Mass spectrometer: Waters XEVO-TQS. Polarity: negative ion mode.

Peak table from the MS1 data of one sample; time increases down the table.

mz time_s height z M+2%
114.912 1038 3.5e6 - -
269.394 1038 3.4e6 - -
253.133 1038 3.1e6 - -
240.650 1038 2.7e6 - -
116.512 1038 2.4e6 - -
278.869 1041 3.5e6 - -
157.423 1041 3.4e6 - -
224.773 1041 2.5e6 - -
315.231 1041 2.4e6 - -
117.217 1043 3.1e6 - -
266.513 1043 2.7e6 - -
220.804 1046 3.2e6 - -
265.361 1046 3.0e6 - -
295.001 1046 2.9e6 - -
201.086 1046 2.7e6 - -
220.996 1049 3.5e6 - -
310.493 1049 3.4e6 - -
212.865 1051 2.9e6 - -
326.049 1051 2.7e6 - -
294.873 1051 2.6e6 - -
198.653 1051 2.5e6 - -
77.073 1057 3.6e6 - -
339.557 1057 3.5e6 - -
239.177 1057 3.4e6 - -
241.930 1057 3.3e6 - -
274.580 1057 3.3e6 - -
158.960 1057 3.1e6 - -
118.561 1057 3.0e6 - -
224.901 1057 2.4e6 - -
220.868 1059 3.5e6 - -
275.284 1059 3.1e6 - -
274.516 1062 3.5e6 - -
212.929 1062 3.3e6 - -
154.478 1062 2.7e6 - -
309.789 1065 3.6e6 - -
168.627 1065 3.5e6 - -
276.692 1067 3.3e6 - -
212.993 1067 3.3e6 - -
254.542 1067 3.0e6 - -
225.221 1067 2.8e6 - -
217.219 1070 3.1e6 - -
138.216 1072 3.7e6 - -
257.423 1072 3.0e6 - -
283.926 1075 3.7e6 - -
114.656 1075 3.4e6 - -
314.975 1075 3.3e6 - -
158.832 1075 3.2e6 - -
199.421 1075 3.2e6 - -
310.365 1075 3.0e6 - -
337.316 1075 2.8e6 - -
310.237 1078 3.0e6 - -
224.837 1078 2.3e6 - -
115.168 1080 3.2e6 - -
137.512 1080 3.1e6 - -
168.563 1080 3.0e6 - -
326.241 1080 2.9e6 - -
170.612 1080 2.7e6 - -
238.857 1080 2.7e6 - -
95.256 1083 3.0e6 - -
213.377 1083 2.9e6 - -
225.029 1083 2.9e6 - -
140.649 1083 2.8e6 - -
337.124 1088 3.5e6 - -
311.582 1088 3.3e6 - -
242.314 1091 3.6e6 - -
253.069 1091 3.2e6 - -
116.448 1091 2.5e6 - -
281.365 1093 3.6e6 - -
221.252 1093 3.2e6 - -
140.713 1096 3.6e6 - -
114.592 1096 3.0e6 - -
141.289 1096 2.7e6 - -
295.001 1096 2.6e6 - -
76.689 1099 3.6e6 - -
226.694 1099 3.0e6 - -
234.824 1099 3.0e6 - -
309.725 1099 2.9e6 - -
158.703 1101 3.5e6 - -
169.267 1101 3.4e6 - -
212.865 1104 3.5e6 - -
242.314 1109 3.4e6 - -
212.737 1109 3.3e6 - -
265.425 1109 3.1e6 - -
264.593 1109 2.9e6 - -
213.121 1112 3.8e6 - -
62.347 1112 3.7e6 - -
77.137 1112 3.6e6 - -
239.369 1112 3.1e6 - -
314.910 1112 2.7e6 - -
297.498 1112 2.4e6 - -
242.250 1115 3.7e6 - -
216.835 1115 2.6e6 - -
296.730 1117 3.3e6 - -
295.065 1117 3.2e6 - -
312.094 1117 3.2e6 - -
241.738 1117 3.1e6 - -
173.300 1117 3.0e6 - -
252.941 1117 2.9e6 - -
268.050 1120 3.2e6 - -
314.975 1120 3.2e6 - -
217.155 1120 3.0e6 - -
325.921 1120 2.5e6 - -
278.741 1122 3.2e6 - -
172.468 1125 3.4e6 - -
76.753 1125 3.2e6 - -
216.707 1125 2.8e6 - -
252.877 1128 2.6e6 - -
227.462 1130 3.4e6 - -
208.000 1130 3.0e6 - -
158.639 1133 3.7e6 - -
267.538 1133 3.6e6 - -
118.625 1133 3.4e6 - -
159.152 1133 3.3e6 - -
264.593 1136 3.8e6 - -
213.185 1136 3.7e6 - -
173.236 1136 3.5e6 - -
295.001 1138 3.6e6 - -
220.676 1138 2.9e6 - -
241.866 1141 3.7e6 - -
293.465 1141 3.3e6 - -
220.804 1141 3.2e6 - -
336.932 1141 2.9e6 - -
239.049 1144 3.4e6 - -
239.241 1144 3.1e6 - -
225.029 1144 2.8e6 - -
257.359 1144 2.4e6 - -
185.400 1146 3.7e6 - -
239.113 1146 3.0e6 - -
276.628 1149 3.4e6 - -
241.738 1149 3.0e6 - -
265.425 1151 3.8e6 - -
220.740 1151 3.5e6 - -
255.950 1151 3.4e6 - -
249.036 1151 3.4e6 - -
238.921 1151 3.4e6 - -
337.252 1151 2.8e6 - -
255.822 1154 3.7e6 - -
242.186 1154 3.4e6 - -
268.050 1154 3.2e6 - -
216.707 1154 3.1e6 - -
180.023 1154 2.9e6 - -
238.857 1157 3.1e6 - -
267.858 1157 3.1e6 - -
248.844 1157 2.8e6 - -
187.129 1157 2.7e6 - -
224.837 1159 3.6e6 - -
77.137 1159 3.2e6 - -
253.133 1159 3.1e6 - -
326.177 1159 2.7e6 - -
137.576 1162 3.7e6 - -
269.458 1162 3.5e6 - -
336.996 1162 2.7e6 - -
225.157 1165 3.1e6 - -
314.975 1165 2.6e6 - -
154.798 1167 3.1e6 - -
284.438 1170 3.8e6 - -
76.625 1170 3.7e6 - -
143.402 1170 3.3e6 - -
309.661 1170 3.2e6 - -
336.868 1170 2.8e6 - -
238.985 1173 3.6e6 - -
233.224 1173 3.6e6 - -
310.493 1173 3.1e6 - -
77.073 1175 3.7e6 - -
224.901 1175 3.3e6 - -
253.197 1178 3.2e6 - -
221.252 1180 3.5e6 - -
265.425 1180 3.1e6 - -
336.932 1183 2.9e6 - -
95.064 1186 3.6e6 - -
140.649 1186 3.6e6 - -
311.582 1186 3.6e6 - -
249.100 1186 2.8e6 - -
297.370 1188 3.7e6 - -
220.804 1188 3.5e6 - -
295.193 1188 3.3e6 - -
208.000 1188 3.3e6 - -
141.289 1188 2.8e6 - -
289.112 1191 3.5e6 - -
326.241 1191 3.4e6 - -
95.192 1191 3.4e6 - -
179.447 1191 3.3e6 - -
264.593 1191 3.0e6 - -
137.512 1191 2.8e6 - -
312.094 1191 2.7e6 - -
225.157 1194 3.4e6 - -
185.336 1194 3.3e6 - -
242.314 1194 3.1e6 - -
76.689 1194 3.0e6 - -
234.760 1194 3.0e6 - -
268.114 1194 2.9e6 - -
248.908 1194 2.6e6 - -
239.049 1196 3.7e6 - -
280.725 1196 3.5e6 - -
241.546 1199 3.7e6 - -
284.246 1199 2.7e6 - -
253.133 1202 3.7e6 - -
169.267 1202 3.4e6 - -
173.172 1202 3.1e6 - -
338.597 1202 3.1e6 - -
241.738 1204 3.1e6 - -
268.050 1204 2.7e6 - -
198.653 1207 3.7e6 - -
170.612 1207 3.3e6 - -
155.054 1207 2.7e6 - -
185.977 1207 2.5e6 - -
76.753 1209 3.5e6 - -
277.332 1209 3.2e6 - -
116.448 1209 3.1e6 - -
309.085 1209 2.9e6 - -
186.041 1209 2.7e6 - -
267.922 1212 3.1e6 - -
269.458 1212 3.1e6 - -
310.493 1215 2.6e6 - -
289.240 1215 2.5e6 - -
220.868 1217 3.6e6 - -
312.286 1217 3.5e6 - -
311.582 1217 3.1e6 - -
94.680 1217 3.1e6 - -
225.029 1217 2.8e6 - -
283.798 1217 2.7e6 - -
233.096 1220 3.7e6 - -
154.862 1220 3.5e6 - -
255.822 1220 3.4e6 - -
94.872 1220 3.1e6 - -
246.027 1223 3.1e6 - -
264.657 1228 3.4e6 - -
248.972 1231 3.6e6 - -
238.793 1231 3.2e6 - -
236.809 1231 3.1e6 - -
268.114 1231 3.1e6 - -
241.674 1231 3.0e6 - -
284.310 1231 2.9e6 - -
137.576 1233 2.9e6 - -
257.231 1233 2.9e6 - -
154.606 1236 2.8e6 - -
283.926 1238 3.6e6 - -
115.232 1238 3.4e6 - -
220.740 1238 3.2e6 - -
255.950 1238 3.0e6 - -
351.080 1238 2.8e6 - -
239.113 1241 3.4e6 - -
325.601 1241 3.0e6 - -
196.604 1241 2.8e6 - -
119.265 1244 3.2e6 - -
296.730 1244 2.8e6 - -
249.100 1244 2.7e6 - -
255.886 1246 3.5e6 - -
77.073 1246 3.0e6 - -
114.656 1249 3.8e6 - -
226.758 1249 3.4e6 - -
268.050 1249 3.2e6 - -
169.267 1249 3.2e6 - -
284.246 1252 3.2e6 - -
197.308 1252 3.2e6 - -
114.592 1254 3.7e6 - -
200.765 1254 3.5e6 - -
276.628 1254 3.4e6 - -
280.853 1254 3.4e6 - -
239.049 1254 3.3e6 - -
312.030 1254 3.0e6 - -
264.593 1257 2.9e6 - -
352.936 1257 2.6e6 - -
256.142 1260 3.4e6 - -
236.681 1260 3.3e6 - -
196.540 1260 3.3e6 - -
239.177 1260 3.2e6 - -
312.094 1260 2.9e6 - -
77.009 1262 3.5e6 - -
255.694 1262 3.5e6 - -
267.474 1262 3.2e6 - -
325.665 1262 3.0e6 - -
173.236 1262 2.8e6 - -
198.717 1265 3.6e6 - -
281.237 1265 3.3e6 - -
241.802 1265 3.2e6 - -
199.421 1265 3.1e6 - -
310.493 1265 2.7e6 - -
212.993 1267 3.5e6 - -
326.241 1267 3.4e6 - -
339.493 1267 3.3e6 - -
284.310 1267 2.9e6 - -
140.585 1270 3.7e6 - -
281.301 1270 3.2e6 - -
184.760 1270 3.0e6 - -
143.338 1270 2.9e6 - -
268.050 1273 3.5e6 - -
95.000 1273 3.1e6 - -
118.625 1273 2.8e6 - -
116.448 1273 2.5e6 - -
284.182 1275 3.2e6 - -
311.646 1275 3.0e6 - -
201.278 1278 3.6e6 - -
200.637 1278 3.3e6 - -
256.078 1278 3.3e6 - -
118.689 1278 2.9e6 - -
158.447 1278 2.8e6 - -
267.986 1281 3.8e6 - -
277.140 1281 3.6e6 - -
213.313 1281 3.5e6 - -
116.512 1281 3.5e6 - -
337.124 1281 3.3e6 - -
267.858 1281 3.1e6 - -
137.576 1281 2.9e6 - -
185.849 1281 2.1e6 - -
256.783 1283 3.5e6 - -
185.336 1283 3.4e6 - -
150.765 1283 3.3e6 - -
226.758 1283 3.2e6 - -
95.192 1283 2.8e6 - -
297.370 1286 3.7e6 - -
296.794 1286 3.6e6 - -
200.765 1286 3.5e6 - -
256.655 1286 3.2e6 - -
158.575 1286 2.4e6 - -
284.118 1288 3.3e6 - -
284.438 1288 2.5e6 - -
268.754 1291 3.8e6 - -
293.465 1291 2.8e6 - -
154.926 1291 2.4e6 - -
119.009 1294 3.7e6 - -
236.489 1294 3.7e6 - -
256.590 1294 3.5e6 - -
226.886 1294 3.5e6 - -
296.666 1294 3.4e6 - -
249.036 1294 3.1e6 - -
172.596 1294 3.1e6 - -
298.842 1294 3.0e6 - -
275.220 1294 2.9e6 - -
268.178 1296 3.6e6 - -
298.970 1296 3.5e6 - -
248.972 1296 3.3e6 - -
309.533 1296 3.0e6 - -
296.730 1296 2.7e6 - -
277.204 1299 3.3e6 - -
143.338 1299 3.2e6 - -
242.186 1299 2.9e6 - -
263.889 1299 2.7e6 - -
269.330 1299 2.7e6 - -
264.593 1299 2.7e6 - -
212.737 1299 2.5e6 - -
267.986 1302 3.7e6 - -
249.100 1302 3.3e6 - -
150.701 1302 3.2e6 - -
274.516 1302 3.2e6 - -
257.167 1302 2.7e6 - -
232.711 1304 3.8e6 - -
196.604 1304 3.2e6 - -
157.423 1304 3.2e6 - -
245.515 1304 2.9e6 - -
212.865 1307 3.6e6 - -
179.382 1307 3.6e6 - -
185.721 1307 3.6e6 - -
281.109 1307 3.5e6 - -
114.592 1307 2.9e6 - -
248.652 1307 2.8e6 - -
289.816 1307 2.6e6 - -
239.177 1310 3.5e6 - -
137.576 1310 3.3e6 - -
298.714 1310 3.0e6 - -
281.045 1310 2.6e6 - -
165.106 1310 2.2e6 - -
299.034 1312 3.7e6 - -
213.121 1312 3.3e6 - -
227.014 1312 2.9e6 - -
263.953 1312 2.8e6 - -
186.041 1315 3.5e6 - -
256.718 1315 3.1e6 - -
185.785 1315 2.9e6 - -
186.169 1315 2.8e6 - -
309.597 1317 3.7e6 - -
297.114 1317 3.6e6 - -
311.902 1317 2.9e6 - -
232.647 1317 2.9e6 - -
154.734 1317 2.9e6 - -
242.250 1320 3.6e6 - -
221.124 1320 3.4e6 - -
173.236 1320 3.4e6 - -
174.901 1320 2.9e6 - -
311.518 1323 3.2e6 - -
275.284 1323 2.9e6 - -
238.665 1323 2.6e6 - -
232.135 1325 3.5e6 - -
268.754 1325 2.7e6 - -
239.049 1325 2.6e6 - -
325.601 1325 2.6e6 - -
311.646 1325 2.4e6 - -
172.788 1328 3.6e6 - -
299.098 1328 3.4e6 - -
225.093 1328 3.1e6 - -
256.142 1328 2.9e6 - -
290.008 1331 2.6e6 - -
227.270 1333 3.3e6 - -
119.265 1333 3.2e6 - -
185.208 1333 3.2e6 - -
325.665 1333 3.1e6 - -
289.944 1333 3.0e6 - -
268.242 1333 2.9e6 - -
267.538 1333 2.8e6 - -
235.848 1333 2.5e6 - -
